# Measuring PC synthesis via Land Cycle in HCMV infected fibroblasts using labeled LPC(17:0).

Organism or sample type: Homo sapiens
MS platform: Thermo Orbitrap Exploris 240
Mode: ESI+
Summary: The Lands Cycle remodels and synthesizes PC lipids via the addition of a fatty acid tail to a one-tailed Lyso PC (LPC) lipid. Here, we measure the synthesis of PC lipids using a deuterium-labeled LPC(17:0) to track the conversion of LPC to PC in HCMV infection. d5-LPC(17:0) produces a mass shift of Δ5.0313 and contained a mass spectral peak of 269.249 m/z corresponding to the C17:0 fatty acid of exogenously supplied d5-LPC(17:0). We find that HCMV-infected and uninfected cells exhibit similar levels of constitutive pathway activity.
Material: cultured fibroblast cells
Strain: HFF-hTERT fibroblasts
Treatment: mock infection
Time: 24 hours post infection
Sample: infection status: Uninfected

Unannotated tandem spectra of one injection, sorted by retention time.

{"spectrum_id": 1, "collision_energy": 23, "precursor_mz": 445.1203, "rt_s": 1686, "peak_mz": [59.9737,81.0387,92.9669,138.8913,202.9975,359.0289,364.3743,371.3661], "I": [46,44,46,42,44,100,43,47]}

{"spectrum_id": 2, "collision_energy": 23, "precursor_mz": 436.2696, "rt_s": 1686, "peak_mz": [52.0151,67.0406,89.0532,93.0654,119.1125,224.9062,327.7490,341.2274,400.0663,401.8547], "I": [88,83,100,82,86,72,95,73,86,78]}

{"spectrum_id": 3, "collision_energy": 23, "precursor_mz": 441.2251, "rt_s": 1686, "peak_mz": [58.0060,66.0384,98.0790,98.8963,369.9131,436.3000,441.2247], "I": [3,3,3,3,4,4,100]}

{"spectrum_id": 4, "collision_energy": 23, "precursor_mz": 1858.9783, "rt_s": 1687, "peak_mz": [152.4127,226.1302,231.0183,465.1968,1095.8093,1157.2830,1852.0800], "I": [85,76,86,86,93,90,100]}

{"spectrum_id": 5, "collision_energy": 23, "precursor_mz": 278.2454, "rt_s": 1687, "peak_mz": [60.0746,88.9780,152.8362,173.1817,192.1429], "I": [78,92,100,85,77]}

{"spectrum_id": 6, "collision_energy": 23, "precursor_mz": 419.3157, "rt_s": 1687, "peak_mz": [88.9781,153.9904,198.1107,239.9574,258.1648,293.0005,300.2421,322.3322,351.0588,380.6880], "I": [100,65,70,79,69,72,74,69,65,77]}

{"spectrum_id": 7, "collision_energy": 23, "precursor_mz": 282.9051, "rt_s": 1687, "peak_mz": [80.8848,133.1502,157.1297,166.9298,177.0559,183.8698,202.0890], "I": [47,54,54,48,47,62,100]}

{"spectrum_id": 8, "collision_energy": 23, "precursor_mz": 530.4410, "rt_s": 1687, "peak_mz": [68.0168,142.9135,244.8626,404.1285], "I": [88,90,100,88]}

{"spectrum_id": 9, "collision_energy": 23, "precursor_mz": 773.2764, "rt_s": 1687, "peak_mz": [94.0414,107.9668,116.0159,354.0220,375.6738,470.6866,544.7863,700.6359], "I": [72,95,75,75,75,74,76,100]}

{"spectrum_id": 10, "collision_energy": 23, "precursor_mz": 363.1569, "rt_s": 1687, "peak_mz": [57.9562,88.9781,219.0870,233.0545,363.1568], "I": [14,19,14,30,100]}

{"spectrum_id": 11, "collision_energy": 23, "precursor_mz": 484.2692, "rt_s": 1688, "peak_mz": [60.9890,113.9843,140.8692,317.1344,484.2750], "I": [33,36,43,32,100]}

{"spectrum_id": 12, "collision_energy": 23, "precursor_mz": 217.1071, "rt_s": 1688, "peak_mz": [155.0701,188.9311,217.1066], "I": [29,19,100]}

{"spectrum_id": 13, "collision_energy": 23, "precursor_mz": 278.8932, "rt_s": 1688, "peak_mz": [149.0235,153.0237,190.8291,237.0654], "I": [100,61,72,66]}

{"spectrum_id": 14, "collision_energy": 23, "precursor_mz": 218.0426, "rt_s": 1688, "peak_mz": [72.9083,82.9897,95.1154,218.0424], "I": [21,20,20,100]}

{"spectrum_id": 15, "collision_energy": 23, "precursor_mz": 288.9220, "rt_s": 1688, "peak_mz": [61.5441,63.3107,90.9767,99.3996,220.9345], "I": [25,20,100,24,82]}

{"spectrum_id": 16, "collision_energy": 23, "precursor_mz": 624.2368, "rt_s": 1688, "peak_mz": [67.0695,76.0529,102.8528,221.0839,295.1031], "I": [60,66,66,98,100]}

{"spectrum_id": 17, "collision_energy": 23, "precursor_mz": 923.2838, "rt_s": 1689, "peak_mz": [476.8198,503.4334,637.6279,687.5198,923.2844], "I": [12,11,12,11,100]}

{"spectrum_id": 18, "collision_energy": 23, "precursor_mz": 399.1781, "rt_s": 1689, "peak_mz": [135.0583,140.0141,167.8327,273.1707,399.1776], "I": [1,2,2,2,100]}

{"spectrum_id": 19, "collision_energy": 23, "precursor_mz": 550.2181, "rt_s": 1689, "peak_mz": [238.0406,252.7774,261.0136,305.0920,416.2775,497.1887], "I": [89,86,95,100,86,87]}

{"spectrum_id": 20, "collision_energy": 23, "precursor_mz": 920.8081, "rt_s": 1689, "peak_mz": [210.8442,338.1627,550.9593,790.4586], "I": [80,96,100,94]}

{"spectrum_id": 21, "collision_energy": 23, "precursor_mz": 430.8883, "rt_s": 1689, "peak_mz": [110.8833,125.0691,163.9868,197.1326,341.4174,360.0303,361.0270], "I": [33,35,33,32,33,44,100]}

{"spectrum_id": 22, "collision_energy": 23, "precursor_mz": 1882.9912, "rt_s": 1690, "peak_mz": [202.0887,208.4998,220.6134,239.2812,344.1902,375.0939,749.8044,778.0647], "I": [100,76,67,73,66,63,80,65]}

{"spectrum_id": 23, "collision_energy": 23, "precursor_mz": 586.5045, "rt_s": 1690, "peak_mz": [81.9174,120.9281,122.0611,148.1118,175.8567,198.1662,574.0428], "I": [100,78,87,80,80,79,84]}

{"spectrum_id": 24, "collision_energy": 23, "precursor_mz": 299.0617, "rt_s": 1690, "peak_mz": [79.0147,102.0154,125.1438,205.0372,225.1265,275.7291], "I": [80,79,75,80,100,79]}

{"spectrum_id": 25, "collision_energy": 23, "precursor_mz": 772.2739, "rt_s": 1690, "peak_mz": [202.7688,215.9649,239.0951,278.9257,283.8887,330.3745,650.8054], "I": [82,93,100,77,89,87,94]}

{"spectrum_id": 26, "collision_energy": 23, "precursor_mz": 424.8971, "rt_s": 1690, "peak_mz": [221.0863,235.0250], "I": [85,100]}

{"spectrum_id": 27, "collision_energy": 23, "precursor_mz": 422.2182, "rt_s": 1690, "peak_mz": [55.9430,88.9782,100.8830,168.0757,205.7662], "I": [78,100,77,80,93]}

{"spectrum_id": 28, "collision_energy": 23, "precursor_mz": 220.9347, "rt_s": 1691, "peak_mz": [77.0107,88.9781,90.9766,116.0730,197.2003], "I": [19,29,100,17,17]}

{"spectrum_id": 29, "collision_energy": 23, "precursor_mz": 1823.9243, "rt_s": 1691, "peak_mz": [538.9525,738.2398], "I": [100,75]}

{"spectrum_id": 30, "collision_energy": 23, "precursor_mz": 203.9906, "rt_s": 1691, "peak_mz": [51.0096,93.8879,165.9215,202.0888,203.9905], "I": [16,15,13,28,100]}

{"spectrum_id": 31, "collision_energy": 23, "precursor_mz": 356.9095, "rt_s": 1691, "peak_mz": [66.9455,111.1150,165.8049,170.9364,270.0108,287.0072], "I": [98,85,92,78,95,100]}

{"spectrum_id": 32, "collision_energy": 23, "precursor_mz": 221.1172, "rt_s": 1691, "peak_mz": [88.9782,90.9768,98.9365,119.0791,183.8900,200.1050,202.0655,221.1173], "I": [8,32,7,9,9,8,14,100]}

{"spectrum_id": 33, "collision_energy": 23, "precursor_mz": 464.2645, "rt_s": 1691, "peak_mz": [82.8797,295.8615,298.8597,355.7905,390.9871,392.4105,397.4241], "I": [95,89,92,100,77,81,84]}

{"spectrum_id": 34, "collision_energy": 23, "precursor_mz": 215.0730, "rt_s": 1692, "peak_mz": [178.9431,186.9232,199.8414,204.9330,215.0725], "I": [22,33,21,23,100]}

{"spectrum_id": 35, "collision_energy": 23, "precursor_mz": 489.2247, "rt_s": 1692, "peak_mz": [70.2948,140.4301,145.5608,225.8100,487.0715,489.2249], "I": [7,7,7,7,7,100]}

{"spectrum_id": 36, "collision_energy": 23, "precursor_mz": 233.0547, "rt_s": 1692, "peak_mz": [56.1519,64.3638,73.6033,98.1345,111.0641,233.0542], "I": [11,10,11,11,13,100]}

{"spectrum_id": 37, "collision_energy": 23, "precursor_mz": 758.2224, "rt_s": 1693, "peak_mz": [221.0847,239.0945,281.0510,299.0616,355.0701,359.0285,415.0368,429.0885,503.1079,758.2218], "I": [16,22,34,100,39,33,42,60,59,11]}

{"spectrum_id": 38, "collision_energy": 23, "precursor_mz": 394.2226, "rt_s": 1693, "peak_mz": [59.9202,135.0338,145.8735,202.1637,268.8594,321.0390], "I": [94,87,100,100,97,97]}

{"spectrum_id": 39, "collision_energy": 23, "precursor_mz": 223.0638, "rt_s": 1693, "peak_mz": [126.8923,223.0636], "I": [16,100]}

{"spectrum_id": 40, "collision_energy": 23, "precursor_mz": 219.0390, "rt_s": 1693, "peak_mz": [53.8950,62.0178,64.9464,219.0387], "I": [14,13,12,100]}

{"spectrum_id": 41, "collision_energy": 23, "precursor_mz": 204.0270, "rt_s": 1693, "peak_mz": [62.9510,114.0108,154.8177,204.0270], "I": [9,13,10,100]}

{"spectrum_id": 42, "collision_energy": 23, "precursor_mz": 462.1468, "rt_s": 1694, "peak_mz": [61.0739,70.0057,137.9257,149.0912,249.8805,267.8659,298.9247,330.1682,354.1225], "I": [89,76,90,87,78,74,94,100,79]}

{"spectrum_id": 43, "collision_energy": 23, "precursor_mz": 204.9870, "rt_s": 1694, "peak_mz": [99.0821,103.0281,108.8932,166.2050,176.9921,204.9869], "I": [14,14,13,15,15,100]}

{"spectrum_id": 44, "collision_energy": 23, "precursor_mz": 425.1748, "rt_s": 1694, "peak_mz": [56.0334,214.9090,265.0486,425.1741], "I": [25,21,26,100]}

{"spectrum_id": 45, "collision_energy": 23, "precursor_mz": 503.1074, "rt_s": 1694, "peak_mz": [96.0367,149.0449,171.0925,191.9827,281.0515,299.0619,356.3398,383.2627,415.0367,451.8377], "I": [22,32,23,22,30,100,26,23,88,22]}

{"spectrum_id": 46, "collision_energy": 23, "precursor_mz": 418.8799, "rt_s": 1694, "peak_mz": [119.9166,139.1016,280.1462,299.3024], "I": [87,100,94,87]}

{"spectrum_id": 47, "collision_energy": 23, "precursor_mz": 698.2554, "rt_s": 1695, "peak_mz": [76.8717,80.9478,124.9719,221.0841,239.0952,275.0938,295.1029,344.9621,369.1224,437.9153], "I": [54,74,50,54,90,52,92,48,100,47]}

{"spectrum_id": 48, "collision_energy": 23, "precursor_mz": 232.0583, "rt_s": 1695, "peak_mz": [55.0620,59.9700,89.0740,232.0582], "I": [14,17,13,100]}

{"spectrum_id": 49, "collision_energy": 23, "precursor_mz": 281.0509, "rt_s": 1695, "peak_mz": [62.2544,88.9783,93.4851,128.5798,129.5622,278.3134,281.0521], "I": [91,96,84,74,70,87,100]}

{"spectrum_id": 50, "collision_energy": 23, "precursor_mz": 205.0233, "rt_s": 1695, "peak_mz": [52.9930,88.9782,205.0233], "I": [11,26,100]}

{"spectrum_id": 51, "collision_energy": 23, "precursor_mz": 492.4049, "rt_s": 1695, "peak_mz": [66.0330,142.0890,175.0542,481.0169], "I": [87,90,96,100]}

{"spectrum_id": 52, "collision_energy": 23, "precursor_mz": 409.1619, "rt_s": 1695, "peak_mz": [86.0748,196.8055,241.9636,294.1840,366.1519,409.1622], "I": [22,24,22,24,24,100]}

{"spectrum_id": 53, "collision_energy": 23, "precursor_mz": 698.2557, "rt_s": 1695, "peak_mz": [164.9202,168.9252,452.9706,567.2333,648.2476,658.2950], "I": [97,100,91,98,82,97]}

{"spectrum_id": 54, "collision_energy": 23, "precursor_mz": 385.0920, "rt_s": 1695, "peak_mz": [133.1665,143.8209,200.2057,217.0838,373.6680,383.4644,385.0919], "I": [17,16,17,16,16,18,100]}

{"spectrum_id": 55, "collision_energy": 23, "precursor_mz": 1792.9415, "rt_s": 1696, "peak_mz": [158.4249,180.1685,320.3347,320.8219,431.3274,458.2769,458.5470,505.4135,724.9952,1132.7123], "I": [80,81,88,87,84,86,85,100,80,85]}

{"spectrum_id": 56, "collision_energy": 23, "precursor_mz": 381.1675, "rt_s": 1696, "peak_mz": [51.0613,69.9445,129.8718,157.8772,261.0534,266.2309,381.1673], "I": [5,5,5,5,5,6,100]}

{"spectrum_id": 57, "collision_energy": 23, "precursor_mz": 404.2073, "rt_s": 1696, "peak_mz": [53.0799,61.8853,126.9506,276.7660,325.7310], "I": [81,100,84,97,89]}

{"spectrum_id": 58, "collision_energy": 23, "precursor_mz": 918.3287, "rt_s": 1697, "peak_mz": [188.5649,331.7205,339.2884,657.3883], "I": [85,80,100,86]}

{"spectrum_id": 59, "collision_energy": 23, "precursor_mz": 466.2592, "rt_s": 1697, "peak_mz": [50.6736,51.2470,64.0974,85.4265,214.0553,419.9923], "I": [100,82,84,77,83,85]}

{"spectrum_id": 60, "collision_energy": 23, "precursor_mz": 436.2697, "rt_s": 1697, "peak_mz": [55.0177,59.0790,110.9678,119.1540,133.0752,228.8965,364.2402,374.9339,398.2137,421.0087], "I": [82,98,86,91,80,96,100,93,86,96]}

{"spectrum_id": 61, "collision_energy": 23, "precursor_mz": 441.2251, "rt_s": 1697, "peak_mz": [84.8778,228.9429,441.2242], "I": [4,6,100]}

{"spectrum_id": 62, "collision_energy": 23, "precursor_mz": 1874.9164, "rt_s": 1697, "peak_mz": [159.3799,253.6335,362.8766,596.4263,611.5807,693.9482,940.9468], "I": [88,80,89,80,100,94,94]}

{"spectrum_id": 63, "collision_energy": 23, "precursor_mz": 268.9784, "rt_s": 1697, "peak_mz": [78.8315,120.8238,201.2660,227.1786,237.6259], "I": [85,96,100,96,85]}

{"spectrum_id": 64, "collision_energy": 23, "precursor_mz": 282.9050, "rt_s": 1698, "peak_mz": [51.3897,57.7578,63.5477,74.5265,79.1496,88.4765,95.6810,107.1493,112.4533,135.0216], "I": [100,85,86,91,99,86,95,96,87,97]}

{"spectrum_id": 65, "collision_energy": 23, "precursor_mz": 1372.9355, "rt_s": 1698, "peak_mz": [221.0247,241.9859,260.8637,276.0634,338.9411,437.8876,517.7837,624.7648,769.7276,883.7609], "I": [85,59,68,63,71,60,63,100,64,73]}

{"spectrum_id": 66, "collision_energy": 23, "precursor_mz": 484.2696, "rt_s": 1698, "peak_mz": [70.0013,114.8441,119.9141,143.9757,146.9789,185.9867,190.9091,313.9261,410.8394], "I": [85,81,86,80,93,88,100,92,90]}

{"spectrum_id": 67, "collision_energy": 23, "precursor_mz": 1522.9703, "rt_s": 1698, "peak_mz": [168.0627,183.7474,217.5328,332.5207,399.7787,469.4199,525.6501,779.5838,857.8112,1444.0386], "I": [82,84,83,91,82,98,90,100,76,89]}

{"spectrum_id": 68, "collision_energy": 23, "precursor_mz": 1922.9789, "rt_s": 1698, "peak_mz": [232.9615,274.4631,372.6127,386.2911,491.9084,665.3384,913.2782,1639.1949], "I": [100,89,96,93,84,89,92,93]}

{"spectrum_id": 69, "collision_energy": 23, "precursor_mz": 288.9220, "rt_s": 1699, "peak_mz": [56.0249,61.9559,63.9369,90.9768,152.0607,220.9348,239.8740,246.2532,273.2791], "I": [47,44,43,100,47,88,45,56,45]}

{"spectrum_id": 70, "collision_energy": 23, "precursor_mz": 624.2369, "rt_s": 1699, "peak_mz": [66.0581,92.0344,139.1776,148.8515,202.0659,225.9953,298.3159,369.7093,455.7834,485.0975], "I": [62,61,70,56,100,56,57,68,64,59]}

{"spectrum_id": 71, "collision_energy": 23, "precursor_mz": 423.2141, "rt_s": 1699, "peak_mz": [99.9882,99.9996,160.9906,331.9569,423.2147], "I": [16,12,12,12,100]}

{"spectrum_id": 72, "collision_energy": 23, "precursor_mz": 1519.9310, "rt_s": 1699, "peak_mz": [165.5998,213.4638,235.4002,254.1092,346.3087,346.3362,471.0052,538.5447,771.5004,1226.3331], "I": [74,80,74,70,100,80,70,80,74,81]}

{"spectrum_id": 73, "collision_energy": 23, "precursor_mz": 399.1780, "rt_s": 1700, "peak_mz": [69.0547,126.0927,185.2277,333.0156,345.7852,399.1777], "I": [2,2,2,2,3,100]}

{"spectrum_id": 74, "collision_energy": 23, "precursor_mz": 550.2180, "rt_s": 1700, "peak_mz": [101.9450,136.0973,150.9351,172.1624,180.1265,189.1337,250.9778,338.1570,424.3817,530.9623], "I": [87,89,90,87,92,83,83,94,100,84]}

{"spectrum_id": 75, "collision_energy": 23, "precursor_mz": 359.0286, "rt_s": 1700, "peak_mz": [60.0743,137.1042,210.9437,238.8441], "I": [97,100,94,95]}

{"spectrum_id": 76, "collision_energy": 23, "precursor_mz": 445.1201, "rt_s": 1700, "peak_mz": [72.9154,76.0833,103.8480,284.9070,311.0852,329.1286,349.2447,359.0284,416.7668,437.7997], "I": [81,71,76,71,80,77,78,100,74,81]}

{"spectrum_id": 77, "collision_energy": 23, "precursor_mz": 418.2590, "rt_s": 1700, "peak_mz": [54.5986,56.4305,58.8556,64.1093,71.5044,75.3481,103.3489,205.7957], "I": [73,94,87,79,80,100,90,74]}

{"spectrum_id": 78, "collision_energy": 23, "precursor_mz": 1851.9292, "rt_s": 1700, "peak_mz": [201.1869,210.0797,259.0568,384.6172,570.3870,1556.1331], "I": [80,78,90,87,90,100]}

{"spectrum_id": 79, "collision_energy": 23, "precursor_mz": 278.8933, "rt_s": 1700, "peak_mz": [64.9887,65.0736,112.8934,185.8295,190.8067,201.0068,222.7765], "I": [100,83,88,87,80,82,96]}

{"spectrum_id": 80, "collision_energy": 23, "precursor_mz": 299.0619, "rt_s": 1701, "peak_mz": [52.6341,52.9758,68.2394,71.2320,103.3738,120.3938,128.8593,141.3100,165.3721], "I": [93,93,91,82,92,100,88,98,100]}

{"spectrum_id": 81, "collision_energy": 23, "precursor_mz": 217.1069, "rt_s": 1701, "peak_mz": [48.9741,73.9779,79.0767,83.8667,87.0284,155.0705,156.8943,176.9513,184.2390,217.1063], "I": [25,25,24,25,25,43,25,24,25,100]}

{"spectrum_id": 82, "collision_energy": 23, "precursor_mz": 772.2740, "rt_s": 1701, "peak_mz": [123.0023,239.0965,295.1029,415.7989,691.6630,727.1487], "I": [70,80,85,100,97,88]}

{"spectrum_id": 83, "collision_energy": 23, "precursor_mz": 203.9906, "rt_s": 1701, "peak_mz": [167.1895,177.8184,203.9903], "I": [14,16,100]}

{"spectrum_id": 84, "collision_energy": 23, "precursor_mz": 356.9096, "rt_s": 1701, "peak_mz": [52.0523,94.0203,95.0703,287.0075,299.8816,336.0803], "I": [77,71,68,100,75,67]}

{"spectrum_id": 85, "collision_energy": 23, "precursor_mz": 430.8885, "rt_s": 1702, "peak_mz": [64.9317,109.9818,150.9415,196.9678,218.9230,228.9362,233.0545,343.0219,361.0270,399.3169], "I": [32,36,31,36,31,33,35,37,100,40]}

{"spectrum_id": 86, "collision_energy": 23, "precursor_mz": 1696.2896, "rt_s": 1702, "peak_mz": [244.7577,345.3790,390.1848,405.4919,452.2303,1654.8940], "I": [90,86,83,88,89,100]}

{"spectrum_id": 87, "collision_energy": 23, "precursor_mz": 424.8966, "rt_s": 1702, "peak_mz": [55.6450,60.4403,69.9881,70.7900,95.9453,120.2627,131.2113,182.5287], "I": [88,81,82,84,100,79,85,75]}

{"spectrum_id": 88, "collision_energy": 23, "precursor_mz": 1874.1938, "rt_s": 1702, "peak_mz": [200.3647,202.0887,261.0673,275.4802,280.6806,321.4924,371.6430,504.0171,930.3179,1502.4648], "I": [56,100,57,62,56,58,59,64,62,65]}

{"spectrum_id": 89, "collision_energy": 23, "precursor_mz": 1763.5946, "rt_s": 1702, "peak_mz": [157.6643,164.0736,226.9638,227.1403,241.4037,249.0388,267.0995,359.9701,601.6024,1698.5985], "I": [83,83,81,81,81,92,81,86,85,100]}

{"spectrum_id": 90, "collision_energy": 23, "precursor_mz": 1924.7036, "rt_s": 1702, "peak_mz": [164.8909,202.0889,275.0370,407.6382,427.9802], "I": [60,100,71,65,59]}

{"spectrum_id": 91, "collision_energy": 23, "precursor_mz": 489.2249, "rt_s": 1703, "peak_mz": [93.9331,126.0954,140.1637,305.7496,489.2261], "I": [10,11,9,9,100]}

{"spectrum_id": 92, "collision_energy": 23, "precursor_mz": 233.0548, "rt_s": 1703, "peak_mz": [55.2170,59.0064,89.3609,233.0545], "I": [13,11,10,100]}

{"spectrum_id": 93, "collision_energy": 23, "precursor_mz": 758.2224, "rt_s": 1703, "peak_mz": [221.0844,239.0947,281.0509,299.0618,299.0819,355.0703,359.0281,415.0366,429.0882,503.1067], "I": [12,14,27,100,8,37,40,37,49,56]}

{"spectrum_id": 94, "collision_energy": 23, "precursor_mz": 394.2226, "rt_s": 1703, "peak_mz": [68.7552,88.9781,112.7173,137.4532,205.3833,212.6550,347.9115], "I": [91,100,82,90,87,93,95]}

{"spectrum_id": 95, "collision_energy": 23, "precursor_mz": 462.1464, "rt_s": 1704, "peak_mz": [69.0865,85.1212,158.1155,181.7856,185.7871,200.9777,216.7935,223.2390,333.0573,337.8145], "I": [80,89,76,89,85,76,79,100,86,74]}

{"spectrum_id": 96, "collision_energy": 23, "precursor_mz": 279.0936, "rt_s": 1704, "peak_mz": [62.9756,79.9732,88.9786,279.0934], "I": [30,33,34,100]}

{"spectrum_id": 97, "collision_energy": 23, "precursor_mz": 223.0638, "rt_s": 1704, "peak_mz": [52.6694,52.7496,67.4294,80.2254,85.7794,100.7410,116.6276,134.5256,220.8261,223.0642], "I": [18,20,17,19,18,19,17,19,20,100]}

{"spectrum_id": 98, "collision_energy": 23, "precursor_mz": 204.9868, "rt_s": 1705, "peak_mz": [113.8790,119.9332,126.1099,175.0446,190.0353,204.9870], "I": [8,8,9,8,9,100]}

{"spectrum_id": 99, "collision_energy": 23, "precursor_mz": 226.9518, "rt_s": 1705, "peak_mz": [67.9325,90.9768,134.1067], "I": [69,100,61]}

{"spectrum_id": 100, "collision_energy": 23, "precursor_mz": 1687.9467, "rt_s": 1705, "peak_mz": [171.8577,213.4539,246.9406,866.2311,968.7410,975.2167,1447.8701], "I": [84,89,94,99,93,89,100]}
